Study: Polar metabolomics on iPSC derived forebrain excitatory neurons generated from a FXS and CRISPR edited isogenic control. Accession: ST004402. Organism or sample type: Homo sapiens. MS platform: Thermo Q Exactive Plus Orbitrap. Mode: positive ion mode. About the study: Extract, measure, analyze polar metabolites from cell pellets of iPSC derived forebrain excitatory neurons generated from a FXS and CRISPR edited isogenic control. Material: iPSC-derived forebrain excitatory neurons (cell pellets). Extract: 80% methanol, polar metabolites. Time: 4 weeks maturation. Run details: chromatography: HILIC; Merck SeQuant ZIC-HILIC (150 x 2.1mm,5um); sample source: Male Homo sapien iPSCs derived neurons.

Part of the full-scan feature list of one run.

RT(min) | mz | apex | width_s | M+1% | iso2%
0.05 | 158.118 | 4.9e5 | 79 | - | -
0.07 | 98.072 | 1.8e6 | 28 | - | -
0.07 | 97.076 | 1.3e6 | 113 | - | -
0.07 | 110.072 | 8.0e5 | 67 | - | -
0.07 | 124.087 | 6.0e5 | 112 | - | -
0.10 | 116.071 | 8.3e5 | 10 | - | -
0.20 | 73.077 | 1.5e6 | 13 | - | -
0.32 | 73.077 | 1.4e6 | 10 | - | -
0.32 | 107.061 | 8.7e5 | 98 | - | -
0.46 | 116.071 | 7.5e5 | 16 | - | -
0.53 | 116.071 | 7.2e5 | 23 | - | -
0.70 | 74.097 | 3.8e6 | 28 | - | -
0.75 | 98.072 | 1.4e6 | 12 | - | -
0.75 | 198.149 | 5.2e5 | 100 | 10 | -
0.87 | 168.069 | 4.6e6 | 17 | - | -
1.04 | 130.159 | 1.1e7 | 35 | 9 | -
1.09 | 116.071 | 7.4e5 | 50 | - | -
1.24 | 168.069 | 4.1e6 | 31 | - | -
1.24 | 73.077 | 1.8e6 | 87 | - | -
1.24 | 98.072 | 1.6e6 | 25 | - | -
1.24 | 112.087 | 1.2e6 | 112 | - | -
1.24 | 130.123 | 7.8e5 | 92 | - | -
1.24 | 127.087 | 6.3e5 | 115 | 9 | -
1.31 | 74.097 | 3.5e6 | 12 | - | -
1.36 | 111.092 | 6.3e5 | 28 | - | -
1.48 | 113.071 | 5.4e5 | 95 | - | -
1.53 | 110.072 | 8.3e5 | 28 | - | -
1.55 | 98.072 | 1.4e6 | 12 | - | -
1.58 | 83.061 | 6.2e5 | 60 | - | -
1.75 | 111.092 | 4.9e5 | 19 | - | -
1.77 | 98.072 | 1.4e6 | 12 | - | -
1.77 | 113.071 | 5.2e5 | 13 | - | -
1.80 | 237.196 | 9.0e5 | 46 | - | -
1.85 | 840.574 | 1.1e6 | 7 | 50 | 22
1.87 | 627.534 | 9.3e5 | 7 | 46 | 14
1.87 | 812.543 | 8.3e5 | 7 | 54 | -
1.87 | 790.560 | 5.4e5 | 7 | 40 | 22
1.87 | 904.590 | 4.6e5 | 9 | 43 | 27
1.89 | 663.453 | 2.1e6 | 9 | 43 | 13
1.89 | 768.553 | 1.8e6 | 11 | 44 | 20
1.89 | 538.519 | 1.5e6 | 9 | 39 | -
1.89 | 680.480 | 7.8e5 | 9 | 46 | 10
1.89 | 752.558 | 7.7e5 | 11 | 54 | 24
1.89 | 796.584 | 6.8e5 | 13 | 54 | 21
1.92 | 836.616 | 4.9e5 | 14 | 67 | -
1.94 | 760.584 | 1.6e7 | 16 | 45 | -
1.94 | 338.341 | 1.0e7 | 10 | 23 | 2
1.94 | 758.569 | 5.9e6 | 14 | 44 | -
1.94 | 786.600 | 4.0e6 | 14 | 47 | -
1.94 | 810.600 | 3.7e6 | 13 | 48 | -
1.94 | 782.569 | 3.7e6 | 13 | 46 | -
1.94 | 784.584 | 2.5e6 | 13 | 41 | -
1.94 | 808.585 | 1.8e6 | 11 | 50 | -
1.94 | 300.199 | 1.2e6 | 10 | 40 | -
1.94 | 84.509 | 8.2e5 | 14 | - | -
1.94 | 675.676 | 6.0e5 | 9 | 57 | -
1.94 | 354.336 | 5.0e5 | 10 | 22 | -
1.94 | 838.630 | 4.6e5 | 13 | 43 | 18
1.96 | 732.553 | 6.2e6 | 14 | 45 | -
1.96 | 730.538 | 9.8e5 | 16 | 42 | -
1.96 | 756.553 | 8.5e5 | 13 | 48 | -
1.96 | 336.326 | 5.0e5 | 10 | 29 | -
1.96 | 430.243 | 5.0e5 | 10 | - | -
1.99 | 449.312 | 2.0e7 | 10 | 27 | 4
1.99 | 393.286 | 4.6e6 | 10 | 25 | 3
1.99 | 706.538 | 3.6e6 | 16 | 45 | 11
1.99 | 376.259 | 3.4e6 | 10 | 19 | -
1.99 | 336.228 | 2.3e6 | 10 | 22 | -
1.99 | 284.295 | 1.7e6 | 9 | 20 | -
1.99 | 114.092 | 1.1e6 | 10 | - | -
1.99 | 400.305 | 7.1e5 | 11 | 27 | -
1.99 | 356.279 | 6.9e5 | 11 | - | -
1.99 | 444.332 | 6.1e5 | 10 | 27 | -
1.99 | 378.212 | 5.3e5 | 10 | 19 | -
1.99 | 494.370 | 5.0e5 | 9 | - | -
2.01 | 734.569 | 1.3e7 | 18 | 44 | 10
2.01 | 788.615 | 2.4e6 | 18 | 45 | 13
2.01 | 330.227 | 6.1e5 | 10 | 25 | -
2.01 | 81.618 | 5.9e5 | 17 | - | -
2.01 | 415.211 | 5.7e5 | 10 | - | -
2.01 | 237.112 | 5.7e5 | 11 | - | -
2.01 | 746.568 | 5.5e5 | 20 | - | -
2.01 | 295.190 | 5.3e5 | 10 | - | -
2.04 | 387.180 | 3.5e7 | 10 | 25 | 4
2.04 | 105.070 | 5.6e6 | 10 | 9 | -
2.04 | 432.238 | 4.2e6 | 10 | 29 | -
2.04 | 520.509 | 3.3e6 | 27 | 35 | 5
2.04 | 267.122 | 3.2e6 | 11 | 16 | -
2.04 | 762.596 | 2.6e6 | 27 | 42 | 12
2.04 | 121.065 | 2.0e6 | 10 | 12 | -
2.04 | 119.049 | 1.6e6 | 11 | 10 | -
2.04 | 256.263 | 1.1e6 | 10 | 17 | -
2.04 | 118.065 | 1.0e6 | 11 | - | -
2.04 | 548.540 | 9.3e5 | 30 | - | -
2.04 | 97.065 | 8.5e5 | 24 | - | -
2.04 | 281.102 | 8.5e5 | 11 | - | -
2.04 | 91.055 | 8.1e5 | 16 | - | -
2.04 | 113.060 | 8.0e5 | 16 | - | -
2.04 | 369.169 | 7.9e5 | 10 | 29 | -
2.04 | 184.073 | 7.8e5 | 24 | - | -
2.04 | 334.186 | 6.0e5 | 13 | - | -
2.04 | 99.044 | 5.2e5 | 10 | - | -
2.04 | 123.117 | 5.2e5 | 18 | - | -
2.04 | 400.233 | 5.1e5 | 10 | - | -
2.04 | 249.112 | 4.8e5 | 11 | - | -
2.06 | 404.206 | 1.2e7 | 10 | 22 | 3
2.06 | 243.183 | 3.3e6 | 10 | 31 | -
2.06 | 318.191 | 6.7e5 | 9 | - | -
2.06 | 402.248 | 6.3e5 | 11 | 31 | -
2.06 | 109.101 | 6.0e5 | 23 | - | -
2.06 | 121.101 | 5.3e5 | 24 | - | -
2.08 | 219.138 | 2.5e6 | 14 | 18 | -
2.08 | 283.117 | 2.3e6 | 13 | 17 | -
2.08 | 530.324 | 1.4e6 | 10 | 24 | -
2.08 | 403.175 | 8.1e5 | 14 | 31 | -
2.08 | 95.086 | 4.9e5 | 27 | - | -
2.11 | 470.143 | 1.6e8 | 10 | 19 | 3
2.11 | 206.104 | 2.5e7 | 13 | 10 | -
2.11 | 103.076 | 1.2e7 | 4 | - | -
2.11 | 136.062 | 8.9e6 | 10 | 6 | -
2.11 | 265.047 | 6.7e6 | 10 | 10 | -
2.11 | 703.574 | 3.8e6 | 17 | 47 | 14
2.11 | 316.212 | 3.3e6 | 11 | 17 | -
2.11 | 98.985 | 9.3e5 | 10 | - | -
2.11 | 731.605 | 8.2e5 | 19 | 45 | 15
2.11 | 401.159 | 8.1e5 | 14 | - | -
2.11 | 237.133 | 6.1e5 | 9 | - | -
2.11 | 111.081 | 5.9e5 | 20 | - | -
2.11 | 272.185 | 5.8e5 | 10 | - | -
2.11 | 207.101 | 5.0e5 | 10 | - | -
2.11 | 165.091 | 4.8e5 | 20 | - | -
2.11 | 327.159 | 4.6e5 | 13 | - | -
2.13 | 939.279 | 4.0e6 | 9 | 45 | 12
2.13 | 328.233 | 3.5e6 | 9 | 16 | -
2.13 | 254.160 | 1.9e6 | 9 | - | -
2.13 | 255.159 | 1.4e6 | 11 | 22 | -
2.13 | 502.293 | 1.3e6 | 11 | 30 | -
2.13 | 298.186 | 1.3e6 | 10 | - | -
2.13 | 261.110 | 1.2e6 | 4 | - | -
2.13 | 228.196 | 1.1e6 | 24 | 16 | -
2.13 | 269.138 | 6.9e5 | 9 | - | -
2.13 | 254.196 | 6.2e5 | 7 | - | -
2.13 | 274.165 | 6.0e5 | 10 | - | -
2.13 | 176.995 | 4.7e5 | 9 | - | -
2.15 | 284.206 | 2.2e8 | 9 | 13 | 1
2.15 | 267.180 | 1.5e7 | 10 | 13 | 2
2.15 | 191.128 | 1.5e6 | 10 | 14 | 16
2.15 | 241.178 | 1.3e6 | 9 | - | -
2.15 | 492.125 | 1.1e6 | 17 | - | -
2.15 | 89.060 | 9.3e5 | 7 | - | -
2.15 | 177.112 | 7.0e5 | 20 | - | -
2.15 | 320.206 | 5.6e5 | 13 | - | -
2.18 | 240.180 | 3.4e8 | 9 | 11 | 1
2.18 | 223.154 | 9.3e7 | 9 | 10 | 1
2.18 | 103.076 | 2.6e7 | 7 | 7 | -
2.18 | 147.102 | 1.2e7 | 10 | 7 | -
2.18 | 104.107 | 5.0e6 | 13 | - | -
2.18 | 268.212 | 4.8e6 | 9 | 13 | -
2.18 | 241.164 | 1.2e6 | 10 | - | -
2.18 | 312.238 | 1.1e6 | 10 | - | -
2.20 | 279.093 | 1.1e7 | 13 | 24 | -
2.20 | 520.339 | 7.8e5 | 13 | 33 | -
2.20 | 524.371 | 5.4e5 | 13 | 33 | -
2.20 | 161.128 | 4.7e5 | 13 | - | -
2.22 | 123.081 | 1.6e6 | 17 | - | -
2.25 | 289.162 | 6.5e6 | 14 | 12 | -
2.25 | 245.136 | 3.1e6 | 14 | 9 | -
2.25 | 305.136 | 2.2e6 | 14 | - | -
2.25 | 496.339 | 1.0e6 | 13 | 33 | -
2.25 | 115.076 | 5.6e5 | 23 | - | -
2.27 | 169.086 | 5.6e5 | 14 | - | -
2.27 | 161.096 | 5.0e5 | 10 | - | -
2.30 | 86.097 | 6.5e6 | 22 | - | -
2.30 | 253.164 | 5.5e6 | 10 | 11 | -
2.30 | 270.191 | 3.6e6 | 10 | 11 | -
2.30 | 177.127 | 1.8e6 | 9 | 16 | -
2.32 | 275.146 | 6.9e5 | 10 | - | -
2.34 | 209.138 | 4.8e7 | 10 | 10 | 1
2.34 | 226.180 | 7.8e6 | 9 | 13 | -
2.34 | 226.165 | 6.5e6 | 10 | 10 | -
2.34 | 244.190 | 2.9e6 | 7 | 16 | -
2.34 | 133.086 | 1.6e6 | 21 | - | -
2.34 | 89.060 | 1.3e6 | 10 | - | -
2.34 | 130.086 | 6.1e5 | 10 | - | -
2.34 | 163.112 | 5.5e5 | 12 | - | -
2.37 | 231.120 | 3.1e6 | 10 | 10 | -
2.37 | 174.112 | 5.5e5 | 10 | - | -
2.37 | 432.280 | 5.3e5 | 9 | - | -
2.37 | 254.196 | 4.8e5 | 10 | - | -
2.39 | 165.031 | 2.2e6 | 9 | - | -
2.39 | 343.295 | 8.6e5 | 10 | 17 | -
2.39 | 309.147 | 7.8e5 | 9 | 11 | -
2.39 | 388.254 | 5.9e5 | 9 | 16 | -
2.39 | 417.154 | 5.7e5 | 9 | 27 | -
2.39 | 216.196 | 5.1e5 | 12 | - | -
2.42 | 104.107 | 8.6e6 | 16 | - | -
2.42 | 165.112 | 3.8e6 | 7 | 7 | -
2.44 | 212.164 | 1.2e6 | 7 | 14 | -
2.44 | 344.228 | 6.1e5 | 9 | - | -
2.44 | 149.096 | 5.7e5 | 9 | - | -
2.44 | 182.139 | 4.7e5 | 7 | - | -
2.46 | 283.175 | 5.6e5 | 7 | - | -
2.46 | 300.202 | 5.0e5 | 7 | - | -
2.49 | 302.196 | 2.1e6 | 7 | 17 | -
2.49 | 192.159 | 1.6e6 | 9 | 11 | 4
2.49 | 198.149 | 6.1e5 | 9 | - | -
2.51 | 239.149 | 1.7e6 | 9 | 10 | -
2.51 | 116.071 | 9.2e5 | 40 | - | -
2.51 | 239.139 | 8.7e5 | 14 | - | -
2.51 | 280.154 | 6.6e5 | 7 | - | -
2.54 | 174.149 | 8.7e5 | 32 | 14 | -
2.54 | 307.115 | 6.1e5 | 11 | 17 | -
2.54 | 87.100 | 4.8e5 | 63 | - | -
2.56 | 104.107 | 1.5e7 | 10 | 5 | -
2.56 | 195.123 | 2.6e6 | 16 | 10 | -
2.56 | 168.069 | 1.4e6 | 34 | - | -
2.56 | 73.077 | 9.9e5 | 17 | - | -
2.56 | 112.087 | 7.7e5 | 26 | - | -
2.58 | 217.104 | 5.1e5 | 17 | - | -
2.61 | 131.118 | 1.1e6 | 76 | - | -
2.63 | 114.092 | 1.4e8 | 11 | 0 | -
2.63 | 115.095 | 9.0e6 | 13 | 3 | -
2.63 | 118.065 | 1.0e6 | 13 | 9 | -
2.63 | 155.118 | 7.5e5 | 13 | - | -
2.63 | 96.081 | 7.0e5 | 11 | - | -
2.63 | 227.175 | 5.4e5 | 10 | 12 | -
2.66 | 400.101 | 1.1e7 | 48 | 14 | 2
2.66 | 422.083 | 4.9e5 | 48 | 19 | -
2.70 | 181.026 | 3.1e6 | 11 | 6 | -
2.70 | 198.053 | 6.0e5 | 11 | - | -
2.73 | 73.077 | 1.2e6 | 6 | - | -
2.85 | 242.284 | 2.5e6 | 27 | 20 | 1
2.85 | 338.145 | 2.0e6 | 25 | 14 | -
2.85 | 130.123 | 6.7e5 | 104 | 6 | 11
2.90 | 151.096 | 1.1e6 | 17 | 6 | -
2.90 | 143.082 | 4.6e5 | 20 | - | -
3.02 | 224.114 | 7.7e6 | 17 | 10 | -
3.02 | 154.072 | 1.0e6 | 17 | 6 | -
3.06 | 86.097 | 4.7e6 | 38 | - | -
3.09 | 74.097 | 4.6e6 | 73 | - | -
3.09 | 90.092 | 1.1e6 | 50 | - | -
3.09 | 120.102 | 7.0e5 | 78 | - | -
3.16 | 111.092 | 4.5e5 | 81 | - | -
3.21 | 202.180 | 1.6e6 | 23 | 12 | -
3.28 | 123.055 | 1.0e7 | 14 | 7 | -
3.31 | 116.071 | 6.9e5 | 6 | - | -
3.31 | 105.111 | 5.9e5 | 85 | - | -
3.40 | 90.092 | 9.7e5 | 17 | - | -
3.43 | 74.097 | 4.3e6 | 9 | - | -
3.43 | 167.093 | 5.8e5 | 16 | 9 | -
3.43 | 216.123 | 5.2e5 | 27 | 13 | -
3.43 | 127.087 | 4.8e5 | 85 | - | -
3.55 | 178.123 | 2.4e7 | 69 | 12 | -
3.55 | 104.107 | 8.8e6 | 30 | - | -
3.55 | 74.097 | 3.9e6 | 4 | - | -
3.55 | 246.170 | 1.5e6 | 29 | 14 | -
3.55 | 439.327 | 1.1e6 | 29 | 29 | 4
3.62 | 74.097 | 4.0e6 | 6 | - | -
3.64 | 210.079 | 9.2e5 | 23 | 9 | 5
3.67 | 116.071 | 7.6e5 | 12 | - | -
3.69 | 90.092 | 9.7e5 | 23 | 6 | -
3.69 | 95.061 | 6.7e5 | 88 | - | -
3.69 | 113.108 | 5.2e5 | 82 | - | -
3.69 | 127.087 | 5.0e5 | 12 | - | -
3.71 | 121.040 | 8.7e5 | 9 | 7 | -
3.76 | 74.097 | 4.3e6 | 12 | - | -
3.79 | 72.081 | 5.7e5 | 94 | - | -
3.79 | 139.050 | 5.1e5 | 20 | 9 | -
3.81 | 134.060 | 5.0e5 | 9 | 9 | -
3.84 | 121.040 | 8.1e5 | 12 | - | -
3.86 | 170.081 | 1.6e7 | 16 | 9 | 1
3.86 | 74.097 | 4.1e6 | 7 | - | -
3.86 | 152.071 | 2.7e6 | 16 | 8 | -
3.86 | 157.170 | 5.5e5 | 32 | 11 | -
3.93 | 226.118 | 1.3e6 | 29 | 13 | -
3.96 | 116.071 | 7.0e5 | 14 | - | -
3.96 | 127.087 | 5.0e5 | 17 | - | -
3.98 | 284.206 | 1.4e6 | 6 | - | -
3.98 | 240.180 | 1.1e6 | 6 | 10 | -
3.98 | 470.143 | 1.1e6 | 7 | - | -
3.98 | 150.055 | 5.6e5 | 12 | 9 | -
4.00 | 74.097 | 4.4e6 | 10 | - | -
4.05 | 120.102 | 7.2e5 | 22 | - | -
4.05 | 72.081 | 5.0e5 | 7 | - | -
4.08 | 104.107 | 7.7e6 | 7 | - | -
4.08 | 73.077 | 1.3e6 | 9 | - | -
4.08 | 102.092 | 9.5e5 | 152 | - | -
4.10 | 232.154 | 1.1e7 | 25 | 12 | 1
4.10 | 150.112 | 3.9e6 | 23 | 7 | -
4.10 | 90.092 | 1.0e6 | 15 | - | -
4.10 | 116.071 | 8.0e5 | 10 | - | -
4.10 | 95.061 | 6.6e5 | 20 | - | -
4.10 | 111.092 | 5.0e5 | 90 | - | -
4.25 | 104.107 | 7.3e6 | 16 | - | -
4.25 | 98.072 | 1.3e6 | 110 | - | -
4.25 | 95.061 | 6.5e5 | 9 | - | -
4.25 | 124.087 | 4.6e5 | 108 | - | -
4.27 | 128.954 | 6.2e5 | 85 | - | -
4.27 | 144.102 | 5.6e5 | 41 | - | -
4.32 | 268.104 | 5.5e5 | 20 | 13 | -
4.34 | 73.077 | 1.4e6 | 19 | - | -
4.34 | 186.112 | 6.3e5 | 20 | 13 | -
4.37 | 222.116 | 1.3e6 | 20 | 11 | -
4.37 | 113.108 | 5.1e5 | 43 | - | -
4.39 | 128.071 | 5.0e5 | 26 | 11 | -
4.42 | 120.102 | 7.5e5 | 48 | - | -
4.42 | 72.081 | 5.5e5 | 26 | - | -
4.44 | 104.107 | 7.4e6 | 7 | - | -
4.44 | 98.072 | 1.5e6 | 62 | 5 | -
4.44 | 97.076 | 1.1e6 | 126 | - | -
4.44 | 112.087 | 1.0e6 | 176 | - | -
4.44 | 130.159 | 1.0e6 | 45 | - | -
4.44 | 95.061 | 6.5e5 | 14 | - | -
4.46 | 74.097 | 4.8e6 | 25 | - | -
4.46 | 73.077 | 1.3e6 | 7 | - | -
4.46 | 110.072 | 7.4e5 | 140 | - | -
4.51 | 116.071 | 1.5e6 | 29 | - | -
4.54 | 200.092 | 1.2e7 | 22 | 10 | 1
4.58 | 220.118 | 1.5e7 | 23 | 9 | 1
4.58 | 242.100 | 1.6e6 | 25 | 9 | -
4.66 | 202.107 | 1.2e6 | 33 | 9 | -
4.68 | 90.092 | 1.0e6 | 52 | - | -
4.68 | 127.087 | 5.4e5 | 39 | - | -
4.71 | 210.134 | 4.7e5 | 19 | - | -
4.75 | 97.076 | 9.9e5 | 62 | - | -
4.78 | 73.077 | 1.3e6 | 38 | 4 | -
4.80 | 114.066 | 3.6e6 | 13 | 5 | -
4.80 | 127.087 | 6.1e5 | 30 | - | -
4.83 | 103.055 | 1.7e6 | 6 | - | -
4.85 | 118.065 | 2.0e6 | 6 | - | -
4.85 | 218.139 | 1.9e6 | 19 | 10 | -
4.85 | 144.081 | 8.1e5 | 6 | - | -
4.90 | 121.084 | 1.1e7 | 10 | - | -
4.92 | 130.159 | 9.2e5 | 35 | - | -
4.92 | 156.042 | 5.7e5 | 88 | - | -
4.95 | 171.113 | 3.8e6 | 179 | 10 | -
4.95 | 144.081 | 2.4e6 | 14 | 11 | -
4.95 | 250.051 | 2.0e6 | 33 | 6 | 9
4.97 | 120.081 | 1.3e8 | 14 | 9 | -
4.97 | 166.086 | 1.3e8 | 14 | 10 | -
4.97 | 118.065 | 4.4e6 | 13 | 9 | 10
4.97 | 149.060 | 1.8e6 | 9 | 10 | -
4.97 | 91.055 | 1.0e6 | 16 | 9 | -
4.97 | 188.068 | 4.8e5 | 11 | - | -
4.99 | 103.055 | 9.3e6 | 13 | 9 | -
4.99 | 131.049 | 1.5e6 | 14 | 13 | -
4.99 | 190.086 | 1.1e6 | 16 | 14 | -
4.99 | 107.049 | 1.0e6 | 16 | 7 | -
4.99 | 121.078 | 4.6e5 | 14 | - | -
5.02 | 210.050 | 1.2e6 | 23 | 12 | -
5.02 | 120.077 | 9.1e5 | 10 | - | -
5.02 | 166.080 | 7.4e5 | 16 | - | -
5.02 | 167.083 | 5.5e5 | 13 | - | -
5.04 | 116.071 | 1.1e6 | 23 | - | -
5.09 | 88.076 | 4.4e6 | 32 | 5 | -
5.09 | 208.064 | 7.3e5 | 17 | 11 | -
5.09 | 277.114 | 5.0e5 | 33 | 19 | -
5.11 | 194.085 | 8.7e5 | 29 | - | -
5.14 | 234.077 | 4.8e6 | 33 | - | -
5.14 | 74.097 | 4.3e6 | 12 | - | -
5.14 | 445.164 | 4.9e5 | 29 | - | -
5.16 | 144.065 | 5.1e5 | 26 | - | -
5.19 | 72.081 | 1.7e6 | 7 | - | -
5.19 | 90.092 | 1.1e6 | 46 | 6 | -
5.19 | 73.077 | 1.1e6 | 7 | - | -
5.19 | 116.071 | 9.6e5 | 13 | - | -
5.19 | 95.061 | 8.2e5 | 42 | - | -
5.26 | 137.046 | 1.2e6 | 17 | 8 | -
5.26 | 128.954 | 4.7e5 | 15 | - | -
5.28 | 72.081 | 2.5e6 | 6 | 5 | -
5.31 | 136.062 | 2.1e6 | 32 | - | -
5.31 | 117.139 | 1.9e6 | 10 | 7 | -
5.31 | 131.118 | 9.7e5 | 28 | - | -
5.31 | 73.077 | 9.3e5 | 10 | - | -
5.33 | 74.097 | 5.0e6 | 13 | - | -
5.33 | 217.097 | 7.0e5 | 16 | 13 | -
5.33 | 113.108 | 5.6e5 | 49 | - | -
5.40 | 169.076 | 6.5e5 | 19 | - | -
5.43 | 113.108 | 5.0e5 | 6 | - | -
5.48 | 73.077 | 1.0e6 | 11 | - | -
5.48 | 83.061 | 7.4e5 | 178 | - | -
5.52 | 88.076 | 2.7e6 | 9 | - | -
5.52 | 283.070 | 6.6e5 | 10 | - | -
5.55 | 118.086 | 1.7e7 | 195 | - | -
5.55 | 74.097 | 5.1e6 | 20 | - | -
5.55 | 124.087 | 6.2e5 | 84 | - | -
5.55 | 220.069 | 4.8e5 | 19 | - | -
5.57 | 104.107 | 4.0e6 | 18 | - | -
5.57 | 198.100 | 9.2e5 | 19 | - | -
5.57 | 198.072 | 6.4e5 | 16 | - | -
5.57 | 198.105 | 5.3e5 | 11 | - | -
5.60 | 83.061 | 1.5e6 | 9 | 10 | -
5.60 | 76.076 | 4.6e5 | 17 | - | -
5.62 | 156.077 | 7.5e6 | 11 | 6 | -
5.62 | 198.078 | 2.4e6 | 17 | 7 | -
5.62 | 95.061 | 1.2e6 | 20 | - | -
5.64 | 110.072 | 2.3e7 | 17 | 6 | -
5.67 | 198.087 | 3.3e8 | 17 | 8 | -
5.67 | 436.186 | 6.1e6 | 16 | 19 | 4
5.67 | 152.082 | 5.1e6 | 16 | - | -
